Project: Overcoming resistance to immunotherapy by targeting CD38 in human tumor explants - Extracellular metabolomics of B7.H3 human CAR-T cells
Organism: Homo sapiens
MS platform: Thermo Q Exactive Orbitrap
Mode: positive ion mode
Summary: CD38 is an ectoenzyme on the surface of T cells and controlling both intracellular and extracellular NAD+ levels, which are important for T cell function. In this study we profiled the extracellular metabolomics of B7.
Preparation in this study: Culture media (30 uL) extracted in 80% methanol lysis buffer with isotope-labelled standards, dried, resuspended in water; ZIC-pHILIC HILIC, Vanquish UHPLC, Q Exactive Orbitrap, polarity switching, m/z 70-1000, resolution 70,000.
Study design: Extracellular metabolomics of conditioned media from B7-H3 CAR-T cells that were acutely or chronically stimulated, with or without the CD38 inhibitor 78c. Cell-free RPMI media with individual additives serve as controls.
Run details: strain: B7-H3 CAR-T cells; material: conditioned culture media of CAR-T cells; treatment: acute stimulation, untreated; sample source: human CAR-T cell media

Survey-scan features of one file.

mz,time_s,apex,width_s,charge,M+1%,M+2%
253.131,266,4.1e5,28,-,-,-
329.093,268,6.2e5,33,-,-,-
166.050,268,5.6e5,11,-,-,-
267.109,268,3.8e5,14,-,-,-
347.104,268,3.7e5,25,-,-,-
615.230,268,3.2e5,20,-,-,-
292.118,268,3.1e5,25,-,-,-
210.134,269,1.1e6,14,-,-,-
467.196,269,1.0e6,15,-,-,-
156.077,269,7.9e5,10,-,-,-
353.292,269,4.6e5,14,-,-,-
206.056,269,3.9e5,8,-,-,-
198.078,270,9.6e5,8,-,-,-
267.077,270,7.6e5,15,-,-,-
100.112,270,3.3e5,22,-,-,-
403.183,271,1.6e6,10,-,-,-
550.198,271,1.2e6,11,1,32,-
114.075,271,8.1e5,16,-,-,-
114.058,271,8.0e5,21,-,-,-
139.042,271,3.3e5,9,-,-,-
199.085,272,1.3e6,44,-,-,-
139.087,272,1.2e6,13,-,-,-
183.094,272,6.5e5,9,-,-,-
261.071,272,6.1e5,8,-,-,-
173.092,273,3.2e6,17,-,-,-
114.061,273,2.9e6,6,-,-,-
114.056,273,9.9e5,15,-,-,-
109.076,273,5.3e5,15,-,-,-
114.034,274,2.8e6,7,-,-,-
73.076,274,2.0e6,5,-,-,-
114.052,274,1.3e6,14,-,-,-
156.077,274,8.4e5,23,-,-,-
155.093,274,8.3e5,14,-,-,-
312.150,274,6.2e5,15,-,-,-
114.079,276,1.5e6,9,-,-,-
488.158,276,6.2e5,8,-,-,-
326.146,276,5.0e5,16,-,-,-
114.098,277,2.4e6,9,-,-,-
129.066,277,2.0e6,11,-,-,-
101.071,277,1.4e6,7,-,-,-
110.071,277,1.2e6,8,-,-,-
311.037,277,7.6e5,24,-,-,-
86.071,278,2.4e6,17,-,-,-
441.198,278,6.4e5,14,-,-,-
152.022,278,5.5e5,13,-,-,-
228.122,279,2.0e6,13,-,-,-
169.134,279,7.7e5,43,-,-,-
249.107,279,5.1e5,7,-,-,-
279.131,279,4.4e5,9,-,-,-
99.043,279,4.3e5,9,-,-,-
220.069,279,3.8e5,9,-,-,-
402.114,280,3.5e6,16,1,16,-
241.155,280,2.9e6,23,1,20,-
339.141,280,2.3e6,11,1,14,-
118.082,280,4.3e5,14,-,-,-
420.170,280,3.3e5,17,-,-,-
128.034,281,8.7e5,11,-,-,-
291.060,281,5.5e5,14,-,-,-
333.177,283,1.5e6,17,-,-,-
278.087,284,2.3e6,13,-,-,-
469.195,284,6.0e5,16,-,-,-
322.176,284,5.7e5,17,-,-,-
139.070,284,5.5e5,30,-,-,-
226.082,285,1.9e6,15,-,-,-
212.103,285,1.8e6,22,-,-,-
170.093,285,1.2e6,9,-,-,-
245.113,285,1.2e6,20,-,-,-
237.087,285,9.6e5,13,-,-,-
290.059,286,2.9e6,20,-,-,-
241.064,286,1.5e6,18,-,-,-
198.078,286,9.4e5,30,-,-,-
598.208,286,8.8e5,16,-,-,-
350.121,286,6.7e5,30,-,-,-
508.186,286,6.6e5,9,-,-,-
194.085,286,5.6e5,9,-,-,-
166.142,287,1.1e6,6,-,-,-
120.115,287,9.1e5,6,-,-,-
177.102,287,6.8e5,33,-,-,-
166.108,287,6.6e5,15,-,-,-
120.094,287,6.3e5,17,-,-,-
172.080,287,4.8e5,13,-,-,-
330.144,287,3.9e5,15,-,-,-
246.099,288,2.0e6,20,-,-,-
120.045,288,1.5e6,18,-,-,-
263.121,288,1.1e6,28,-,-,-
161.046,288,7.8e5,25,-,-,-
311.160,288,4.7e5,29,-,-,-
176.092,288,4.0e5,6,-,-,-
128.053,289,1.8e6,29,-,-,-
597.205,289,1.4e6,18,-,-,-
197.075,289,8.4e5,18,-,-,-
411.124,289,7.1e5,22,-,-,-
162.039,289,6.6e5,23,-,-,-
174.058,291,1.8e6,26,-,-,-
377.094,291,1.0e6,25,-,-,-
120.090,291,9.4e5,5,-,-,-
353.087,291,8.2e5,21,-,-,-
79.054,291,7.9e5,18,-,-,-
293.113,291,6.1e5,30,-,-,-
353.295,291,5.4e5,20,-,-,-
88.278,291,5.0e5,51,-,-,-
91.053,291,4.7e5,25,-,-,-
353.158,291,3.8e5,14,-,-,-
297.108,291,3.8e5,16,-,-,-
114.037,292,2.4e6,26,-,-,-
518.196,292,1.2e6,18,-,-,-
353.146,292,1.1e6,30,-,-,-
707.226,292,5.5e5,17,-,-,-
168.138,292,3.9e5,10,-,-,-
91.054,293,2.0e6,21,-,-,-
152.108,293,1.2e6,14,-,-,-
298.114,293,1.2e6,18,-,-,-
392.076,293,1.0e6,23,-,-,-
174.113,293,9.8e5,13,-,-,-
217.064,293,8.8e5,24,-,-,-
181.080,293,5.8e5,32,-,-,-
256.101,293,5.5e5,23,-,-,-
77.039,294,1.7e6,15,-,-,-
210.050,294,1.3e6,18,-,-,-
411.178,294,1.2e6,14,-,-,-
404.218,294,8.5e5,20,-,-,-
176.106,294,7.8e5,9,-,-,-
464.162,294,6.9e5,17,-,-,-
96.056,294,4.9e5,20,-,-,-
230.114,295,1.6e6,16,-,-,-
186.088,295,1.2e6,15,-,-,-
140.080,295,7.6e5,24,-,-,-
217.140,295,4.0e5,17,-,-,-
207.113,296,3.0e6,18,-,-,-
727.208,296,2.9e6,22,1,44,-
560.207,296,2.6e6,16,1,35,-
550.198,296,2.4e6,15,1,33,-
250.092,296,2.4e6,25,-,-,-
155.034,296,1.5e6,23,-,-,-
119.073,296,1.3e6,16,-,-,-
150.063,296,1.2e6,11,-,-,-
148.076,296,1.2e6,15,-,-,-
140.082,296,8.2e5,11,-,-,-
166.068,296,7.6e5,15,-,-,-
481.175,296,6.3e5,29,-,-,-
178.118,296,5.9e5,13,-,-,-
175.116,296,5.4e5,17,-,-,-
314.108,296,5.2e5,24,-,-,-
93.070,296,3.6e5,13,-,-,-
356.116,297,2.9e6,25,-,-,-
395.127,297,2.8e6,23,1,21,-
311.122,297,2.1e6,31,-,-,-
166.029,297,2.0e6,10,-,-,-
213.099,297,1.5e6,31,-,-,-
120.117,297,8.4e5,5,-,-,-
166.100,297,8.0e5,8,-,-,-
120.090,297,7.2e5,11,-,-,-
105.070,297,6.9e5,15,-,-,-
393.069,297,5.6e5,20,-,-,-
687.215,297,4.9e5,13,-,-,-
172.116,297,4.9e5,24,-,-,-
377.105,297,4.9e5,26,-,-,-
104.062,297,4.2e5,14,-,-,-
331.109,299,3.6e6,38,-,-,-
173.045,299,2.3e6,23,-,-,-
307.111,299,1.7e6,11,-,-,-
325.154,299,1.4e6,25,-,-,-
347.083,299,1.3e6,15,-,-,-
706.229,299,1.2e6,21,-,-,-
347.137,299,7.8e5,20,-,-,-
356.125,299,7.6e5,24,-,-,-
102.046,299,7.1e5,16,-,-,-
158.090,299,6.5e5,16,-,-,-
222.080,299,6.4e5,18,-,-,-
269.136,299,4.5e5,8,-,-,-
506.207,299,4.2e5,9,-,-,-
120.046,300,1.5e6,14,-,-,-
268.133,300,1.3e6,22,-,-,-
397.081,300,1.0e6,20,-,-,-
247.092,300,9.4e5,25,-,-,-
329.093,300,7.3e5,24,-,-,-
290.087,300,6.7e5,47,-,-,-
176.071,300,4.8e5,16,-,-,-
392.182,300,3.8e5,9,-,-,-
325.121,301,1.3e6,24,-,-,-
192.102,301,6.2e5,22,-,-,-
294.170,301,6.1e5,9,-,-,-
112.112,301,5.1e5,6,-,-,-
251.096,301,3.8e5,8,-,-,-
171.149,301,3.8e5,54,-,-,-
253.131,301,3.3e5,22,-,-,-
234.149,302,7.4e5,55,-,-,-
169.084,302,5.3e5,15,-,-,-
157.061,303,2.2e6,33,-,-,-
398.128,303,7.1e5,20,-,-,-
126.055,303,5.2e5,26,-,-,-
491.235,303,3.4e5,11,-,-,-
320.151,304,1.2e6,10,-,-,-
200.092,304,1.1e6,40,-,-,-
166.145,304,7.8e5,10,-,-,-
166.031,304,5.4e5,7,-,-,-
160.061,304,4.5e5,24,-,-,-
127.123,304,4.5e5,17,-,-,-
258.134,305,2.6e6,30,-,-,-
144.066,305,1.3e6,25,-,-,-
129.066,305,1.1e6,15,-,-,-
128.107,305,4.9e5,22,-,-,-
152.082,305,4.6e5,20,-,-,-
312.095,305,4.4e5,17,-,-,-
284.124,305,3.3e5,22,-,-,-
104.071,307,3.6e6,21,-,-,-
230.139,307,2.2e6,26,1,16,-
102.055,307,8.0e5,23,-,-,-
287.141,307,5.8e5,7,-,-,-
98.071,307,5.0e5,9,-,-,-
101.071,307,4.7e5,10,-,-,-
352.067,307,4.0e5,14,-,-,-
187.225,307,3.8e5,30,-,-,-
199.071,307,3.5e5,16,-,-,-
284.151,307,3.2e5,8,-,-,-
215.049,307,3.1e5,15,-,-,-
88.076,308,8.7e5,24,-,-,-
137.038,308,8.7e5,15,-,-,-
332.112,308,7.2e5,47,-,-,-
130.050,308,5.3e5,18,-,-,-
220.082,308,5.0e5,21,-,-,-
417.109,308,4.8e5,32,-,-,-
312.126,308,4.4e5,34,-,-,-
347.103,308,4.1e5,31,-,-,-
319.043,308,3.6e5,17,-,-,-
156.051,308,3.4e5,17,-,-,-
340.114,308,3.3e5,9,-,-,-
127.087,309,1.8e6,29,-,-,-
201.087,309,1.6e6,23,-,-,-
242.114,309,9.1e5,29,-,-,-
201.124,309,7.6e5,16,-,-,-
194.085,309,7.2e5,28,-,-,-
358.167,309,6.6e5,8,-,-,-
243.097,309,5.8e5,15,-,-,-
194.092,309,5.7e5,21,-,-,-
376.177,309,4.5e5,15,-,-,-
207.124,309,4.2e5,18,-,-,-
151.098,309,4.2e5,26,-,-,-
254.141,309,4.0e5,11,-,-,-
216.087,309,3.9e5,15,-,-,-
158.081,309,3.7e5,22,-,-,-
125.082,309,3.4e5,21,-,-,-
261.108,309,3.3e5,17,-,-,-
414.121,310,2.5e6,18,-,-,-
157.067,310,2.3e6,16,-,-,-
195.077,310,2.2e6,14,1,12,-
204.087,310,2.1e6,23,1,12,-
186.076,310,2.0e6,23,-,-,-
292.125,310,2.0e6,16,-,-,-
413.125,310,1.9e6,17,-,-,-
311.151,310,1.7e6,16,-,-,-
139.098,310,1.4e6,15,-,-,-
127.050,310,1.4e6,25,-,-,-
127.056,310,1.4e6,16,-,-,-
189.073,310,1.4e6,13,-,-,-
248.094,310,1.4e6,20,-,-,-
312.152,310,1.4e6,13,-,-,-
232.101,310,1.3e6,16,-,-,-
415.098,310,1.2e6,46,-,-,-
175.077,310,1.2e6,15,-,-,-
248.149,310,9.6e5,29,-,-,-
510.227,310,7.9e5,15,-,-,-
511.138,310,7.3e5,14,-,-,-
458.200,310,7.0e5,11,-,-,-
124.063,310,6.5e5,17,-,-,-
138.055,310,6.4e5,9,-,-,-
412.129,310,5.6e5,14,-,-,-
137.082,310,5.2e5,17,-,-,-
283.122,310,5.0e5,36,-,-,-
189.087,310,4.6e5,17,-,-,-
282.118,310,4.3e5,20,-,-,-
152.071,310,4.3e5,20,-,-,-
218.102,310,3.9e5,18,-,-,-
97.076,310,3.7e5,32,-,-,-
292.139,310,3.7e5,23,-,-,-
247.098,310,3.2e5,15,-,-,-
170.118,310,3.2e5,24,-,-,-
273.077,310,3.2e5,9,-,-,-
255.098,311,3.4e6,46,-,-,-
313.092,311,3.2e6,18,-,-,-
211.118,311,1.1e6,15,-,-,-
393.192,311,1.0e6,17,-,-,-
151.087,311,1.0e6,13,-,-,-
114.055,311,6.8e5,26,-,-,-
176.092,311,6.6e5,24,-,-,-
168.064,311,5.2e5,22,-,-,-
331.130,311,4.8e5,14,-,-,-
202.180,311,4.2e5,29,-,-,-
201.074,311,3.5e5,10,-,-,-
149.071,311,3.3e5,28,-,-,-
394.188,312,3.3e6,17,1,24,-
291.119,312,3.2e6,16,-,-,-
101.041,312,1.9e6,16,-,-,-
124.087,312,1.8e6,21,-,-,-
123.081,312,1.2e6,15,-,-,-
214.072,312,1.0e6,15,-,-,-
156.070,312,8.1e5,13,-,-,-
124.057,312,5.5e5,15,-,-,-
183.077,312,5.4e5,21,-,-,-
388.125,312,4.2e5,14,-,-,-
296.160,314,1.9e6,31,-,-,-
137.050,314,1.8e6,18,-,-,-
273.084,314,1.5e6,13,-,-,-
137.053,314,8.5e5,15,-,-,-
308.117,314,6.6e5,15,-,-,-
514.155,314,4.3e5,14,-,-,-
330.081,314,3.6e5,15,-,-,-
186.113,314,3.4e5,16,-,-,-
137.056,314,3.4e5,11,-,-,-
280.139,314,3.4e5,48,-,-,-
297.108,314,3.3e5,10,-,-,-
118.086,315,3.3e6,45,-,-,-
410.181,315,1.8e6,15,1,15,-
156.066,315,1.7e6,25,-,-,-
409.185,315,1.5e6,17,-,-,-
308.155,315,1.3e6,15,-,-,-
203.103,315,1.1e6,16,-,-,-
234.077,315,9.7e5,39,-,-,-
228.098,315,9.2e5,16,-,-,-
240.109,315,8.1e5,13,-,-,-
169.097,315,7.8e5,23,-,-,-
315.102,315,7.7e5,11,-,-,-
214.144,315,6.1e5,15,-,-,-
145.047,315,5.7e5,11,-,-,-
132.066,315,5.3e5,42,-,-,-
89.071,315,5.3e5,17,-,-,-
113.071,315,5.0e5,22,-,-,-
152.047,315,4.9e5,25,-,-,-
186.160,315,4.6e5,36,-,-,-
168.138,315,4.5e5,22,-,-,-
178.123,315,4.2e5,47,-,-,-
217.155,315,4.1e5,14,-,-,-
291.127,315,3.6e5,20,-,-,-
266.113,315,3.6e5,6,-,-,-
364.136,315,3.5e5,8,-,-,-
211.071,315,3.4e5,18,-,-,-
112.051,316,3.6e6,15,-,-,-
209.118,316,3.5e6,16,-,-,-
128.071,316,1.3e6,24,-,-,-
119.035,316,9.8e5,17,-,-,-
178.072,316,7.7e5,13,-,-,-
261.040,316,5.4e5,17,-,-,-
283.140,316,5.0e5,17,-,-,-
315.118,316,4.8e5,21,-,-,-
231.044,316,4.3e5,11,-,-,-
259.137,316,4.1e5,22,-,-,-
513.159,316,4.1e5,16,-,-,-
157.097,316,4.0e5,24,-,-,-
109.101,316,3.7e5,22,-,-,-
109.076,316,3.6e5,26,-,-,-
294.126,316,3.6e5,15,-,-,-
183.069,316,3.5e5,15,-,-,-
505.243,316,3.4e5,13,-,-,-
134.081,316,3.2e5,13,-,-,-
130.159,317,2.8e6,25,-,-,-
142.067,317,2.5e6,16,-,-,-
192.092,317,2.2e6,15,-,-,-
200.054,317,1.3e6,16,-,-,-
154.098,317,9.9e5,16,-,-,-
118.067,317,7.0e5,13,-,-,-
110.035,317,6.5e5,17,-,-,-
100.044,317,5.3e5,15,-,-,-
310.114,317,4.4e5,23,-,-,-
415.124,317,3.7e5,14,-,-,-
104.107,317,3.4e5,22,-,-,-
115.123,317,3.3e5,15,-,-,-
234.097,317,3.2e5,28,-,-,-
375.122,317,3.2e5,10,-,-,-
175.002,318,3.5e6,17,-,-,-
273.125,318,2.5e6,11,1,12,-
137.071,318,1.9e6,11,-,-,-
142.050,318,1.8e6,14,-,-,-
137.055,318,5.1e5,13,-,-,-
321.082,318,5.0e5,10,-,-,-
185.056,318,4.5e5,11,-,-,-
240.098,318,3.9e5,25,-,-,-
302.104,318,3.8e5,11,-,-,-
260.044,318,3.3e5,14,-,-,-
509.218,319,1.5e6,65,-,-,-
272.129,319,7.4e5,11,-,-,-
137.004,319,6.1e5,16,-,-,-
323.186,319,4.1e5,6,-,-,-
324.182,320,1.8e6,9,1,15,-
423.219,320,1.4e6,8,-,-,-
148.097,320,1.0e6,18,-,-,-
241.082,320,6.2e5,37,-,-,-
124.039,320,5.1e5,26,-,-,-
168.066,320,3.7e5,16,-,-,-
424.215,322,2.6e6,9,1,21,-
266.104,322,1.1e6,9,-,-,-
428.156,322,6.4e5,8,-,-,-
427.160,322,6.0e5,10,-,-,-
237.196,322,4.5e5,24,-,-,-
172.097,322,4.0e5,26,-,-,-
108.068,322,3.4e5,18,-,-,-
131.162,322,3.4e5,8,-,-,-
380.172,323,4.7e5,9,-,-,-
86.093,323,4.7e5,8,-,-,-
269.137,323,4.2e5,13,-,-,-
126.066,324,1.6e6,20,-,-,-
